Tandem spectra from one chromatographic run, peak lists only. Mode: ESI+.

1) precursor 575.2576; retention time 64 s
216.1236 = 100.0
234.1331 = 57.8
575.2614 = 42.6
396.1847 = 25.2
232.1229 = 23.7
557.2644 = 16.8
217.1270 = 12.5
235.1340 = 11.0
198.1116 = 10.3
539.2291 = 10.0
540.2401 = 9.3
214.1069 = 9.1
521.2271 = 7.6
378.1770 = 6.8
413.2087 = 6.2
397.1920 = 5.5
282.1154 = 4.3
379.1762 = 4.1

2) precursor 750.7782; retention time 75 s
258.8977 = 100.0
242.9230 = 56.4
122.9235 = 37.6
274.8698 = 31.0
394.8720 = 23.3
190.9110 = 22.8
260.8965 = 13.6
174.9370 = 10.7
462.8569 = 10.6
378.8974 = 10.5
276.8715 = 8.2
326.8884 = 7.2
206.8842 = 7.2
226.9507 = 6.2
410.8479 = 6.1
342.8611 = 5.6
124.9213 = 5.5
396.8704 = 4.5

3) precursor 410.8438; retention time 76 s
216.1214 = 100.0
122.9232 = 83.3
234.1328 = 26.8
198.1137 = 18.6
124.9225 = 14.9
232.1160 = 11.8
190.9114 = 7.7
377.1923 = 7.1
288.1082 = 6.5
106.9490 = 5.7
395.1964 = 4.3
206.8829 = 4.1
258.8981 = 4.0
192.9069 = 3.5
144.1032 = 3.3
199.1171 = 3.0
214.1024 = 2.9
126.0926 = 2.9

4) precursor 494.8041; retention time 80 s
122.9245 = 100.0
493.2018 = 42.4
373.1625 = 26.0
190.9117 = 24.8
124.9225 = 18.8
206.8895 = 14.1
211.1050 = 12.3
343.1437 = 11.3
274.8729 = 9.5
331.1497 = 8.6
258.8978 = 7.1
242.9261 = 6.4
143.0317 = 6.0
253.1166 = 5.9
408.1450 = 5.3
208.8839 = 5.2
374.1636 = 5.1
196.8714 = 4.8

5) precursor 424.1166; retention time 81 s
424.1225 = 100.0
122.9240 = 10.2
304.0799 = 8.5
262.0675 = 4.2
273.1389 = 2.8
159.1195 = 2.8
262.1154 = 2.7
260.0603 = 2.3
206.8872 = 2.2
288.1292 = 2.2
230.1374 = 2.2
334.0899 = 2.2
192.0809 = 2.0
212.8425 = 1.9
261.0607 = 1.9
340.1413 = 1.9
219.0861 = 1.8
191.0775 = 1.7

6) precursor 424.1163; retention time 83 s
424.1206 = 100.0
315.0942 = 22.2
340.1493 = 20.4
273.1465 = 14.9
246.1360 = 14.1
242.1107 = 10.8
339.1721 = 10.0
128.0734 = 9.6
370.1570 = 9.3
191.0749 = 9.0
304.0828 = 9.0
110.0640 = 8.5
307.1448 = 6.8
225.0853 = 6.8
341.1524 = 6.8
274.1339 = 6.6
164.1097 = 6.5
228.1271 = 6.1

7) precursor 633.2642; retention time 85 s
597.2502 = 100.0
615.2582 = 60.4
633.2704 = 56.4
579.2388 = 50.8
274.1272 = 49.4
230.1367 = 43.3
246.1312 = 38.7
598.2485 = 24.6
212.1285 = 22.3
616.2625 = 21.7
194.1176 = 16.3
292.1359 = 15.8
247.1366 = 15.3
631.2458 = 13.8
580.2530 = 13.5
561.2288 = 13.0
374.1905 = 12.4
290.1329 = 12.2

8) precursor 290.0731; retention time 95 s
127.0389 = 100.0
200.0466 = 35.0
118.0856 = 31.5
191.0381 = 26.3
109.0288 = 23.0
161.0255 = 22.4
182.0334 = 16.5
146.0216 = 16.2
225.1233 = 16.2
99.0434 = 14.8
155.0280 = 13.4
170.0319 = 13.1
97.0296 = 11.8
170.9971 = 11.6
179.0400 = 11.1
175.1200 = 10.6
257.1403 = 9.8
160.0998 = 9.6

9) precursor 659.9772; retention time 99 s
641.2598 = 100.0
189.0862 = 84.4
605.2352 = 78.9
623.2480 = 77.0
606.2468 = 31.4
624.2575 = 29.1
642.2655 = 27.4
479.0374 = 22.0
604.2432 = 21.1
640.2642 = 20.2
461.1893 = 18.3
622.2408 = 17.2
561.2449 = 16.2
212.1273 = 15.6
543.2398 = 15.4
587.2212 = 14.6
230.1378 = 13.9
317.1440 = 11.9

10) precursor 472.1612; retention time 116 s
436.1447 = 100.0
274.0907 = 65.7
292.1030 = 61.9
288.1083 = 49.0
334.1136 = 39.0
174.0760 = 35.0
418.1348 = 32.4
316.1023 = 31.8
358.1114 = 30.2
305.1145 = 30.1
246.1011 = 28.1
226.0711 = 25.7
156.0692 = 25.6
275.0994 = 24.1
260.1114 = 22.6
437.1577 = 22.4
216.1214 = 22.0
390.1323 = 19.3

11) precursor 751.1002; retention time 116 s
622.0284 = 100.0
130.0861 = 79.7
623.0318 = 10.2
131.0860 = 5.5
540.0062 = 2.6
477.9871 = 2.2
332.1028 = 1.7
541.0092 = 1.7
675.0784 = 1.6
718.9734 = 1.6
622.1738 = 1.6
641.6065 = 1.5
132.0871 = 1.4
590.2920 = 1.4
717.3138 = 1.4
582.7621 = 1.3
540.0614 = 1.3
130.1254 = 1.3

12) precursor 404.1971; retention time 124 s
195.1136 = 100.0
225.1228 = 89.3
320.1607 = 78.1
223.1083 = 65.3
112.0486 = 28.8
254.1491 = 25.0
350.1700 = 24.7
404.1953 = 21.7
141.0656 = 16.0
196.1159 = 15.4
255.1377 = 12.8
222.0577 = 12.2
226.1258 = 12.2
227.1103 = 11.2
386.1917 = 11.2
352.1861 = 9.7
321.1607 = 9.0
368.1869 = 8.9

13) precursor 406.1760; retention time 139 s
195.1129 = 100.0
112.0482 = 83.8
322.1419 = 79.9
225.1234 = 65.5
320.1608 = 63.9
223.1100 = 57.9
205.0980 = 41.3
187.1063 = 35.8
253.1201 = 34.4
102.0541 = 33.7
370.1617 = 31.6
352.1508 = 29.0
213.0845 = 24.7
130.0520 = 21.4
227.0966 = 21.3
350.1776 = 19.3
235.1074 = 19.1
196.1120 = 19.1

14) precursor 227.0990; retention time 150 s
211.0729 = 100.0
141.0655 = 86.9
169.0611 = 37.1
141.1011 = 9.1
212.0738 = 8.6
170.0561 = 7.6
212.9508 = 7.4
111.0432 = 6.5
210.0782 = 6.2
175.1145 = 6.1
168.1011 = 5.9
116.0760 = 5.4
182.0885 = 5.3
176.1199 = 4.8
125.1060 = 4.8
162.9122 = 4.8
142.0686 = 4.7
123.0557 = 4.6

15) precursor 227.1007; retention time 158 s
141.0643 = 100.0
211.0706 = 82.1
167.0838 = 25.4
142.0718 = 17.9
212.9543 = 16.7
175.1222 = 14.0
169.0639 = 13.5
166.9445 = 8.1
180.0962 = 7.5
182.1046 = 7.2
203.9691 = 6.8
212.0742 = 6.8
169.1041 = 6.6
213.0910 = 6.6
128.0893 = 5.8
123.9998 = 5.5
150.9482 = 5.5
114.9720 = 5.4

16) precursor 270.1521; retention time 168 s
211.1077 = 100.0
270.1538 = 16.1
212.1075 = 12.7
183.1113 = 11.1
165.1022 = 9.2
141.0643 = 6.8
210.1239 = 6.1
110.0726 = 4.3
120.0786 = 2.6
142.0724 = 1.8
170.0677 = 1.7
213.1133 = 1.7
164.1171 = 1.6
141.0198 = 1.4
192.1094 = 1.3
98.0615 = 1.3
180.1023 = 1.3
113.0721 = 1.2

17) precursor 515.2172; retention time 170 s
515.2235 = 100.0
155.0440 = 19.0
386.1792 = 18.3
294.1217 = 11.1
327.1476 = 11.0
112.0882 = 10.6
144.0710 = 10.1
187.0667 = 9.5
344.1558 = 9.5
269.0786 = 9.2
225.0876 = 8.4
311.1484 = 8.4
170.0408 = 8.3
267.1344 = 7.1
228.1197 = 6.9
113.0702 = 6.8
140.0772 = 6.8
205.0804 = 6.8

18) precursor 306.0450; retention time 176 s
112.0496 = 100.0
178.0577 = 13.3
126.0921 = 11.7
223.1400 = 11.4
176.1006 = 7.6
113.0556 = 6.3
155.1149 = 5.9
162.0674 = 5.7
215.1298 = 5.5
265.1183 = 5.4
149.0537 = 5.4
183.1141 = 5.4
293.0347 = 5.3
179.1153 = 5.3
306.0491 = 5.2
115.0882 = 4.8
175.1202 = 4.7
184.1116 = 4.3

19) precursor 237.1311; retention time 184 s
110.0701 = 100.0
164.1177 = 36.7
209.1406 = 29.0
166.0609 = 25.3
235.1201 = 18.3
220.1123 = 15.8
165.1193 = 11.1
111.0757 = 9.1
151.0864 = 7.9
207.1240 = 7.0
120.0524 = 6.8
109.0651 = 6.3
95.0571 = 6.1
114.0417 = 5.8
217.1061 = 5.8
136.9514 = 5.8
156.0797 = 5.4
208.1262 = 5.4

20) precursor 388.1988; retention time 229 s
179.1167 = 100.0
304.1599 = 61.3
209.1244 = 49.9
207.1074 = 36.7
316.1612 = 15.1
305.1653 = 14.7
264.1302 = 11.6
185.1270 = 11.3
125.0660 = 11.0
254.0432 = 10.8
130.0483 = 10.4
208.1205 = 10.4
334.1710 = 10.3
266.1240 = 10.1
313.1482 = 10.1
167.1181 = 9.0
206.1327 = 8.8
180.1421 = 8.7

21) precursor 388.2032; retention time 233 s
179.1161 = 100.0
304.1659 = 63.0
207.1120 = 53.6
209.1300 = 50.4
352.1877 = 16.2
316.1686 = 12.8
305.1657 = 12.0
125.0727 = 10.9
208.1174 = 10.5
334.1789 = 9.9
180.1232 = 8.6
288.1685 = 5.9
210.1322 = 5.8
226.1557 = 5.2
370.1968 = 4.3
112.0758 = 4.2
268.1649 = 3.9
96.0479 = 3.8

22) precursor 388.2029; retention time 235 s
179.1174 = 100.0
304.1651 = 79.4
209.1272 = 66.4
207.1131 = 37.3
334.1736 = 22.0
305.1671 = 20.7
125.0707 = 17.8
226.1556 = 16.7
180.1207 = 11.4
352.1868 = 10.4
316.1667 = 9.9
210.1285 = 7.2
370.1920 = 6.8
317.1747 = 6.2
335.1806 = 5.7
181.1287 = 5.1
174.0888 = 4.6
194.0911 = 4.1

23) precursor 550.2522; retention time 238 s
514.2409 = 100.0
179.1159 = 29.6
436.2049 = 25.3
454.2241 = 25.3
532.2487 = 24.2
496.2277 = 21.7
209.1251 = 21.3
304.1636 = 21.3
334.1802 = 20.1
550.2568 = 20.1
497.2438 = 18.8
181.1307 = 15.7
207.1127 = 15.5
437.2008 = 14.7
292.1651 = 14.3
376.1964 = 12.9
515.2487 = 12.0
450.1742 = 11.6

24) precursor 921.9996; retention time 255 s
430.8606 = 100.0
350.8941 = 97.0
332.8808 = 60.7
528.8511 = 36.4
333.6771 = 29.5
679.7708 = 21.9
790.0042 = 21.4
234.9190 = 17.8
479.1952 = 17.4
434.7319 = 17.2
414.6766 = 16.8
686.7657 = 16.8
380.7361 = 16.4
434.2143 = 16.4
677.8041 = 16.2
537.3013 = 15.8
432.8622 = 15.2
807.2634 = 14.8

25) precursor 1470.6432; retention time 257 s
294.9373 = 100.0
392.9147 = 98.2
196.9614 = 91.3
490.8918 = 87.2
588.8718 = 77.5
686.8445 = 37.1
784.8227 = 25.5
882.7986 = 18.8
1078.7682 = 11.5
980.7745 = 10.3
394.9257 = 8.9
980.8192 = 7.9
590.8582 = 5.7
280.0503 = 5.3
374.0876 = 5.0
393.0505 = 4.9
343.0607 = 4.8
845.3845 = 4.2

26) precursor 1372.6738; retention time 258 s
392.9140 = 100.0
294.9378 = 88.6
490.8938 = 69.1
196.9603 = 60.6
588.8663 = 33.5
686.8498 = 20.5
394.9233 = 9.6
882.8148 = 7.6
98.9846 = 7.5
784.8138 = 7.2
980.7817 = 4.4
493.5975 = 3.5
686.7336 = 3.3
414.8921 = 3.1
724.8041 = 3.0
1078.7268 = 3.0
492.9089 = 2.9
885.9930 = 2.8

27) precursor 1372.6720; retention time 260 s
392.9145 = 100.0
294.9370 = 84.1
196.9610 = 67.0
490.8921 = 43.2
588.8646 = 38.6
686.8525 = 14.1
784.8291 = 11.3
198.9600 = 5.1
492.8986 = 4.4
296.9376 = 3.9
98.9845 = 3.9
882.8040 = 3.9
980.7926 = 3.6
394.9146 = 3.0
1078.7694 = 2.9
388.2108 = 2.7
490.9726 = 2.5
294.9967 = 2.4

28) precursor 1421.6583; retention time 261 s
196.9609 = 100.0
294.9376 = 97.1
392.9151 = 60.1
588.8693 = 51.2
490.8909 = 40.1
686.8473 = 28.5
784.8198 = 23.7
882.7861 = 15.1
98.9838 = 13.7
980.7758 = 12.5
441.0291 = 10.4
1078.7596 = 7.1
492.8965 = 6.2
982.7612 = 6.2
343.0468 = 6.1
683.1174 = 5.1
639.7810 = 5.0
198.9646 = 4.5

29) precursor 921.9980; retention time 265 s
922.0079 = 100.0
430.8616 = 37.5
350.8939 = 22.8
528.8298 = 5.1
332.8827 = 5.0
763.3146 = 4.8
480.1888 = 4.3
387.6966 = 4.1
135.0368 = 3.9
385.6727 = 3.9
270.9203 = 3.8
325.1115 = 3.7
482.7513 = 3.6
481.6887 = 3.6
481.7613 = 3.5
98.9814 = 3.4
549.7687 = 3.4
331.1581 = 3.3

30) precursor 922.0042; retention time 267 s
922.0129 = 100.0
430.8597 = 34.4
350.8954 = 34.3
234.9170 = 9.5
528.8328 = 7.0
386.1725 = 6.3
432.8644 = 6.3
384.1976 = 5.8
436.8669 = 4.7
332.1776 = 4.6
326.1607 = 4.0
448.8766 = 4.0
332.8862 = 3.7
560.2919 = 3.7
532.2717 = 3.6
428.0240 = 3.6
381.0705 = 3.0

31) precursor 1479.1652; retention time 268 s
294.9397 = 100.0
196.9582 = 80.0
392.9151 = 64.8
588.8673 = 31.8
490.8921 = 29.8
784.8256 = 19.7
686.8452 = 14.2
882.8108 = 14.0
605.8871 = 13.4
703.8684 = 11.9
404.0202 = 10.5
507.9143 = 10.3
409.9351 = 9.2
1291.7397 = 8.7
1095.7634 = 8.2
845.7043 = 7.4
201.1067 = 7.2
806.7972 = 6.9

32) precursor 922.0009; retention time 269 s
922.0101 = 100.0
350.8946 = 37.6
430.8622 = 31.4
435.7204 = 9.7
416.8696 = 6.3
530.2228 = 6.3
294.9333 = 6.0
789.9820 = 5.4
580.7726 = 5.3
270.9361 = 5.2
528.8406 = 4.8
680.3298 = 4.6
432.8668 = 4.5
153.0442 = 4.1
543.9575 = 4.1
383.7066 = 4.0
236.9145 = 3.9
429.2232 = 3.8

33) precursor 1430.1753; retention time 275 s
196.9620 = 100.0
392.9181 = 62.1
294.9369 = 56.8
490.8927 = 36.5
801.8425 = 19.6
605.8928 = 15.9
980.7774 = 11.5
588.8747 = 10.5
610.8509 = 10.5
507.9177 = 10.5
292.1606 = 9.9
409.9328 = 8.6
394.9144 = 8.5
686.8348 = 8.2
1002.7599 = 8.1
414.8972 = 7.5
98.9815 = 7.4
597.6508 = 7.2

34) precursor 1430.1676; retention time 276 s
196.9597 = 100.0
294.9379 = 31.1
392.9093 = 25.4
490.8967 = 19.9
588.8746 = 18.2
409.9496 = 14.9
626.8396 = 12.6
899.8367 = 11.6
703.8606 = 11.2
1078.7570 = 10.6
507.9197 = 10.2
697.9845 = 9.8
292.1783 = 9.7
686.8412 = 9.7
198.9644 = 8.8
696.6011 = 7.8
600.9756 = 7.7
845.7058 = 7.3

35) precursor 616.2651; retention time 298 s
580.2515 = 100.0
270.9199 = 83.6
562.2310 = 78.7
336.9044 = 66.4
520.2222 = 54.0
598.2488 = 51.0
502.2367 = 46.0
328.1608 = 45.3
420.2025 = 45.3
540.2490 = 43.0
245.1274 = 42.3
416.8738 = 42.0
110.0762 = 38.7
554.4968 = 36.7
581.2580 = 36.0
382.6783 = 35.7
436.9925 = 35.3
373.2191 = 34.7

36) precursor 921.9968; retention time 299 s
922.0074 = 100.0
218.9376 = 10.8
430.8638 = 6.6
152.0585 = 6.5
748.0701 = 6.5
416.8616 = 6.0
452.9831 = 6.0
592.0521 = 5.2
240.9213 = 5.1
411.0858 = 5.0
528.8441 = 4.9
185.0919 = 4.6
367.8503 = 4.6
624.9641 = 4.4
325.1049 = 4.4
445.8232 = 4.3
570.6900 = 4.3
631.2933 = 4.2

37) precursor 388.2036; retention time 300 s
179.1178 = 100.0
304.1655 = 64.0
209.1282 = 56.6
207.1116 = 43.0
238.1541 = 28.1
125.0702 = 13.5
305.1711 = 12.5
180.1196 = 11.2
388.2048 = 10.6
352.1939 = 8.7
370.1990 = 8.3
334.1747 = 6.6
181.1306 = 6.5
316.1625 = 6.0
208.1134 = 5.6
335.1857 = 5.5
239.1638 = 4.7
226.1533 = 4.4

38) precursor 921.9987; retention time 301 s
922.0082 = 100.0
384.1720 = 7.8
430.8510 = 6.8
473.7495 = 6.7
364.0628 = 6.4
436.9515 = 6.4
484.9731 = 6.3
174.0102 = 6.0
436.1716 = 6.0
481.1858 = 5.9
372.0165 = 5.5
325.1189 = 5.3
332.8871 = 5.3
315.0262 = 5.2
433.1312 = 5.1
690.2386 = 5.1
528.8372 = 5.0
260.0872 = 4.9

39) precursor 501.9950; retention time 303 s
112.0501 = 100.0
306.0465 = 12.0
130.0850 = 11.0
141.1036 = 8.6
476.7340 = 8.3
236.1080 = 7.9
230.0752 = 7.8
113.0520 = 7.4
155.0936 = 7.3
127.0853 = 7.1
285.1384 = 7.0
486.9931 = 7.0
482.5419 = 6.8
190.0578 = 6.7
404.0259 = 6.6
97.0269 = 6.5
183.0800 = 6.1
346.1709 = 6.1

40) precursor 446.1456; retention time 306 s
152.0563 = 100.0
314.1093 = 37.7
194.0674 = 32.2
278.0847 = 24.9
176.0538 = 20.1
296.0990 = 10.6
267.8821 = 7.4
195.0708 = 6.3
328.0661 = 6.0
260.0793 = 6.0
285.8908 = 5.9
230.0656 = 5.0
203.0536 = 4.9
268.8904 = 4.9
331.1096 = 4.6
153.0640 = 4.4
214.0748 = 4.2
178.0745 = 3.8

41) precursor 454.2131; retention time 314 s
370.1720 = 100.0
245.1296 = 85.4
189.0887 = 37.6
273.1209 = 35.7
371.1772 = 35.5
275.1385 = 24.0
400.1894 = 15.4
247.1407 = 14.5
286.1397 = 12.6
265.1360 = 11.1
221.1029 = 10.7
344.1629 = 9.4
164.0873 = 9.1
96.0478 = 8.9
110.0581 = 8.9
110.0719 = 8.9
243.0996 = 8.8
401.1966 = 8.7

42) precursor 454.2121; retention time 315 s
370.1754 = 100.0
245.1271 = 57.0
273.1207 = 44.4
247.1416 = 29.7
371.1788 = 27.1
275.1374 = 26.4
246.1349 = 20.7
107.0486 = 17.9
276.1316 = 16.4
382.1786 = 16.4
304.1631 = 14.9
372.1911 = 14.7
274.1271 = 13.6
400.1761 = 13.5
292.1574 = 12.9
150.0878 = 12.2
171.0744 = 11.7
174.0890 = 11.3

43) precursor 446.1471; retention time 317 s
152.0563 = 100.0
314.1114 = 60.3
194.0706 = 24.0
176.0568 = 20.5
153.0630 = 15.1
296.1016 = 15.0
278.0851 = 14.7
150.0907 = 12.4
218.0664 = 10.1
363.1005 = 9.5
265.1156 = 8.0
102.0572 = 7.4
153.0307 = 7.3
191.1143 = 7.1
277.1192 = 7.1
147.1106 = 6.5
351.1569 = 6.5
366.0324 = 6.4

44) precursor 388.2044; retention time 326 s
179.1175 = 100.0
304.1655 = 82.2
207.1112 = 68.9
209.1289 = 41.4
112.0483 = 20.7
125.0696 = 18.3
316.1685 = 16.9
305.1650 = 15.9
226.1500 = 14.6
238.1501 = 13.0
180.1197 = 12.9
334.1725 = 6.8
162.0620 = 6.5
179.1513 = 6.4
306.0529 = 6.4
187.1055 = 6.2
227.0662 = 6.2
182.1334 = 5.9

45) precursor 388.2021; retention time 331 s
304.1641 = 100.0
209.1302 = 80.8
179.1154 = 77.3
207.1114 = 67.8
112.0510 = 28.1
180.1214 = 25.0
305.1720 = 21.4
181.1322 = 18.4
334.1750 = 18.2
352.1937 = 17.5
163.0665 = 16.6
162.0638 = 15.8
226.1567 = 15.7
316.1696 = 14.7
306.0522 = 14.6
329.1397 = 12.9
97.0328 = 11.2
211.0847 = 10.9

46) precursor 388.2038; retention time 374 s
238.1537 = 100.0
209.1274 = 68.3
179.1167 = 55.9
306.1799 = 49.8
181.1337 = 45.7
304.1602 = 41.8
207.1127 = 30.7
211.1455 = 20.5
239.1595 = 19.8
388.2093 = 19.7
210.1306 = 18.3
162.0630 = 18.2
136.0598 = 16.7
306.0507 = 14.6
112.0547 = 13.0
180.1223 = 12.9
155.0821 = 12.4
244.1294 = 11.7

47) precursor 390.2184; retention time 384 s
306.1812 = 100.0
238.1558 = 77.5
209.1283 = 74.8
181.1323 = 70.2
211.1424 = 41.5
179.1146 = 37.5
136.0606 = 25.8
336.1898 = 23.9
388.2000 = 23.6
210.1316 = 22.4
304.1672 = 21.7
182.1343 = 18.9
239.1572 = 18.5
354.2034 = 17.9
334.1773 = 16.8
207.1116 = 15.9
372.2213 = 15.0
127.0838 = 14.1

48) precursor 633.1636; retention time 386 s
268.1017 = 100.0
136.0612 = 70.6
269.1036 = 15.2
475.9579 = 11.4
162.0885 = 9.8
526.9774 = 8.4
391.8227 = 7.3
375.2008 = 7.1
437.0015 = 7.1
488.9624 = 7.1
370.1949 = 6.6
511.7117 = 6.6
261.1217 = 6.5
452.9827 = 6.5
579.2640 = 6.5
454.1956 = 6.3
528.4782 = 6.2
627.9551 = 6.2

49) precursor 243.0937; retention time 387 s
197.0924 = 100.0
225.0842 = 23.3
141.0631 = 22.2
132.0627 = 20.1
198.0960 = 10.4
158.0934 = 8.9
138.1233 = 8.3
121.0623 = 7.3
229.1681 = 6.4
180.0455 = 6.3
134.0757 = 5.8
227.0940 = 5.7
175.1202 = 5.6

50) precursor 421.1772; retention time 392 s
337.1348 = 100.0
165.1019 = 33.4
291.1365 = 30.4
339.1538 = 28.3
338.1438 = 24.7
142.0523 = 22.7
195.1122 = 21.7
305.1461 = 20.4
174.0879 = 18.4
367.1533 = 16.6
192.0990 = 16.5
349.1358 = 16.5
111.0421 = 15.7
164.1023 = 14.1
293.1446 = 12.5
193.0960 = 12.2
136.0561 = 11.9
210.1148 = 11.5

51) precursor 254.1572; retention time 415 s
195.1126 = 100.0
167.1169 = 26.2
196.1161 = 16.9
194.1293 = 7.8
197.9904 = 6.1
175.0722 = 5.9
193.1007 = 5.9
98.0560 = 5.6
252.1846 = 4.7
137.1101 = 4.7
155.0845 = 4.2

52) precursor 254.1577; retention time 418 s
195.1133 = 100.0
167.1174 = 16.8
196.1165 = 11.7
254.1595 = 10.2
125.0703 = 8.0
194.1256 = 7.0
168.1239 = 3.7
98.0625 = 2.8
197.1152 = 2.7
237.1329 = 2.2
122.0976 = 2.2
154.0746 = 1.7
155.1062 = 1.7
112.0323 = 1.6
127.0795 = 1.4
128.0871 = 1.4
125.0508 = 1.3
226.0901 = 1.3

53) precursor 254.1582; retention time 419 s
195.1122 = 100.0
167.1178 = 19.3
254.1616 = 16.5
196.1150 = 13.9
125.0706 = 9.4
194.1280 = 4.4
98.0600 = 2.9
166.1273 = 1.9
150.0926 = 1.9
122.0975 = 1.7
237.1331 = 1.6
168.1147 = 1.3
220.1170 = 1.3
96.0434 = 1.3
196.1601 = 1.3
155.0779 = 1.2
154.8124 = 1.1
167.1837 = 1.0

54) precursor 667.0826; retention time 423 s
622.0292 = 100.0
623.0345 = 15.5
540.0073 = 12.8
210.1343 = 7.2
590.8130 = 5.4
351.9839 = 4.9
485.2176 = 4.9
479.6715 = 4.8
393.9572 = 4.6
135.0291 = 4.5
136.0638 = 4.5
162.0701 = 4.4
271.1302 = 4.3
331.0076 = 4.3
282.1458 = 4.2
142.9392 = 4.1
492.8962 = 3.9
332.9946 = 3.8

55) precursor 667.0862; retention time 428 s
622.0314 = 100.0
623.0388 = 19.6
540.0104 = 11.5
609.2792 = 6.9
304.1000 = 6.7
370.0609 = 6.1
153.0690 = 5.5
192.0694 = 5.4
625.0160 = 5.4
406.7994 = 4.9
572.6467 = 4.9
307.9774 = 4.5
218.1346 = 4.3
281.1069 = 4.3
408.2228 = 4.3
427.1766 = 4.3
630.3025 = 4.3
247.9787 = 4.2

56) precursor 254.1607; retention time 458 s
195.1122 = 100.0
197.1275 = 32.0
136.0617 = 17.6
167.1115 = 11.9
169.1259 = 9.5
239.1505 = 6.3
196.1109 = 5.6
153.1339 = 4.6
216.0752 = 4.6
127.0841 = 4.3
125.0730 = 4.0
216.0435 = 3.8
238.1406 = 3.8
108.9367 = 3.6
155.0835 = 3.6
201.9441 = 3.6
109.0623 = 3.6
254.1625 = 3.4

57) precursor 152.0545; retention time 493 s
135.0290 = 100.0
152.0550 = 51.7
110.0371 = 33.7
134.0454 = 11.5
128.0499 = 9.5
111.0262 = 5.7
108.0705 = 4.5
124.0775 = 4.5
105.0704 = 4.1

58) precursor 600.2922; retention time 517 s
554.2642 = 100.0
533.2326 = 67.6
245.1124 = 56.5
183.1496 = 51.0
272.1323 = 49.7
284.1382 = 43.9
211.1444 = 37.8
256.1434 = 37.7
244.1250 = 36.6
357.2174 = 34.5
341.1774 = 30.3
243.1324 = 29.8
193.0820 = 29.2
215.1387 = 25.0
515.2126 = 24.2
428.1931 = 23.6
600.3010 = 23.6
358.1959 = 23.5

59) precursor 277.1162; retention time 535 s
120.0805 = 100.0
231.1124 = 25.6
185.1056 = 15.2
121.0852 = 10.7
186.0929 = 9.2
103.0538 = 7.8
232.1138 = 5.8
168.0803 = 5.1
277.1143 = 5.0
131.0661 = 4.7
128.1068 = 3.7
126.0484 = 2.9
125.0154 = 2.9
187.0968 = 2.8
130.0649 = 2.8
189.0234 = 2.5
218.1547 = 2.3
145.0722 = 2.2

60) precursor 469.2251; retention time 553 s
181.0967 = 100.0
197.1272 = 72.0
209.0921 = 39.1
243.1337 = 37.8
102.0558 = 25.9
182.0997 = 14.1
254.0917 = 13.7
244.1342 = 11.9
183.1116 = 11.0
338.1289 = 10.4
198.1289 = 10.1
132.1019 = 8.8
227.1002 = 8.7
199.1094 = 8.4
225.1198 = 7.6
210.0958 = 6.8
327.1538 = 5.8
267.1422 = 5.8

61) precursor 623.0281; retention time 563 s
623.0297 = 100.0
540.0034 = 76.1
558.0141 = 25.8
477.9870 = 24.5
455.9836 = 15.5
475.9939 = 15.1
393.9687 = 15.0
415.9719 = 11.5
413.9754 = 9.8
541.0094 = 8.7
331.9516 = 7.2
289.9414 = 5.7
351.9599 = 5.0
373.9615 = 4.7
478.9832 = 4.1
457.9810 = 3.8
353.9553 = 3.6
291.9385 = 3.4

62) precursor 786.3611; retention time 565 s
229.1542 = 100.0
213.0866 = 48.1
487.1812 = 28.3
284.1239 = 26.5
512.2699 = 17.0
558.2184 = 15.4
230.1568 = 13.3
300.1890 = 8.4
488.1801 = 5.5
238.1155 = 4.9
559.2194 = 4.4
513.2786 = 4.0
335.1726 = 3.8
372.1582 = 3.6
230.1157 = 3.3
256.1339 = 3.1
609.2791 = 3.0
185.0901 = 2.9

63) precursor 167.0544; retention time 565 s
151.0233 = 100.0
133.0120 = 47.1
120.0796 = 43.1
167.0572 = 30.0
152.0276 = 22.1
134.0136 = 19.9
103.0537 = 15.3
139.1215 = 10.7
115.0012 = 10.4
121.0209 = 9.9
95.0477 = 9.8
104.9818 = 9.7
151.0546 = 9.4
156.0663 = 9.3
135.0207 = 8.3
140.0346 = 6.8
120.0432 = 6.5

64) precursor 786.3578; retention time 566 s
229.1550 = 100.0
213.0872 = 63.2
487.1815 = 29.7
284.1247 = 25.3
512.2752 = 16.9
230.1561 = 13.9
558.2170 = 12.0
488.1847 = 7.7
285.1258 = 7.6
372.1571 = 6.6
247.1089 = 6.1
300.1893 = 6.0
214.0909 = 4.8
559.2247 = 4.3
185.0938 = 3.9
256.1317 = 3.7
513.2811 = 3.6
275.1035 = 3.1

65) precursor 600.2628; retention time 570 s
338.1338 = 100.0
197.1276 = 91.6
209.0905 = 63.2
215.1387 = 59.3
423.2252 = 53.6
102.0530 = 34.7
181.0980 = 33.3
339.1363 = 28.8
150.0578 = 28.4
263.1427 = 26.9
310.1441 = 20.9
243.1385 = 14.3
198.1337 = 13.7
424.2189 = 11.9
264.1511 = 11.4
340.1469 = 9.3
129.0618 = 9.2
405.2203 = 9.1

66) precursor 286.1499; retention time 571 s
130.0641 = 100.0
267.0895 = 83.3
224.0875 = 20.7
168.0687 = 13.6
160.0896 = 13.2
240.0912 = 12.2
154.0821 = 11.8
131.0717 = 11.5
239.0892 = 10.1
122.0611 = 10.0
127.0509 = 9.2
132.0781 = 9.2
142.0524 = 9.0
158.0794 = 8.4
144.0440 = 8.1
170.0560 = 8.1
196.0838 = 8.1
221.9836 = 7.9

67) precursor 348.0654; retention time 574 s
136.0615 = 100.0
185.1147 = 17.6
97.0292 = 16.1
152.0589 = 15.2
249.1003 = 8.5
319.0780 = 8.0
152.0397 = 7.6
309.0800 = 7.3
138.0877 = 7.2
164.9980 = 7.2
181.0774 = 6.9
190.1207 = 6.9
265.1549 = 6.8
144.0116 = 6.8
303.0981 = 6.8
195.1486 = 6.4
255.0705 = 6.2
207.0787 = 5.9

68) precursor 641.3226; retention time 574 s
183.1478 = 100.0
286.1743 = 56.2
120.0811 = 36.7
330.2168 = 34.0
229.1543 = 32.3
217.1333 = 24.7
211.1446 = 22.5
184.1517 = 19.8
538.2941 = 19.2
245.1279 = 17.5
209.0906 = 16.5
453.2118 = 14.7
433.2383 = 14.1
181.0973 = 13.8
266.1090 = 13.7
189.1240 = 13.3
328.1698 = 12.4
425.2193 = 11.2

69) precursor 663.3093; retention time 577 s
663.3127 = 100.0
560.2814 = 12.7
229.1543 = 8.6
561.2867 = 7.7
173.0915 = 6.9
274.2721 = 6.8
449.1721 = 6.1
493.1993 = 5.2
606.2770 = 5.2
386.1431 = 5.1
263.1305 = 5.0
622.0384 = 4.7
652.5130 = 4.2
519.5903 = 4.2
331.1650 = 4.1
550.2328 = 4.0
563.2184 = 4.0
211.1160 = 3.9

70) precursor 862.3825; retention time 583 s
263.1384 = 100.0
326.1702 = 62.6
372.1560 = 40.5
169.1339 = 39.9
471.2267 = 24.7
443.2253 = 24.1
600.2641 = 21.2
197.1280 = 18.0
264.1384 = 14.5
588.3016 = 13.3
166.0845 = 12.6
298.1758 = 10.4
327.1716 = 10.2
601.2691 = 9.9
472.2231 = 9.6
392.1772 = 8.8
444.2269 = 6.8
423.2170 = 6.1

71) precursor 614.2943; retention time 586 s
197.1279 = 100.0
243.1322 = 51.1
102.0537 = 45.0
173.0913 = 35.9
241.0843 = 33.3
354.1679 = 29.8
225.1203 = 26.5
259.0853 = 22.0
195.0744 = 21.0
130.0486 = 19.0
211.1091 = 16.4
132.1023 = 13.3
372.1741 = 12.8
364.1839 = 12.6
260.0941 = 12.4
328.1240 = 10.4
327.1277 = 10.3
488.0987 = 10.2

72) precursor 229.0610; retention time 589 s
212.0380 = 100.0
158.0271 = 25.3
159.0322 = 16.2
95.0503 = 13.0
186.0570 = 11.4
108.0459 = 9.6
125.0615 = 8.6
138.0305 = 8.5
105.0027 = 7.9
161.9725 = 7.2
156.0481 = 7.1
216.1653 = 7.0
131.0773 = 6.0
212.0957 = 6.0
110.9855 = 5.9
213.0305 = 5.8
169.1234 = 5.6
211.0851 = 5.6

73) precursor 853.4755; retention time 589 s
413.1793 = 100.0
623.3223 = 85.0
183.1481 = 73.3
385.1861 = 63.1
211.1431 = 50.5
595.3261 = 40.1
510.2324 = 30.4
324.2281 = 30.0
596.3302 = 25.5
624.3281 = 25.1
266.1171 = 24.9
441.3058 = 24.3
229.1580 = 24.1
231.1693 = 21.9
414.1869 = 19.1
511.2283 = 17.0
442.3145 = 16.1
736.4115 = 15.8

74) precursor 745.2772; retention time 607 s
245.0899 = 100.0
417.1368 = 58.1
120.0794 = 30.1
246.0955 = 27.3
330.0598 = 25.2
302.1136 = 22.5
337.1342 = 15.8
228.0908 = 14.6
121.0827 = 13.8
418.1397 = 13.0
329.1538 = 12.8
233.1271 = 12.5
320.1318 = 12.0
125.0588 = 11.4
345.2138 = 11.0
124.0504 = 10.8
170.0615 = 10.8
344.1783 = 10.8

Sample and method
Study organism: Colostethus panamansis
MS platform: maXis
This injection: setting: ventral skin; medium: R2A broth; extract: ethyl acetate
Data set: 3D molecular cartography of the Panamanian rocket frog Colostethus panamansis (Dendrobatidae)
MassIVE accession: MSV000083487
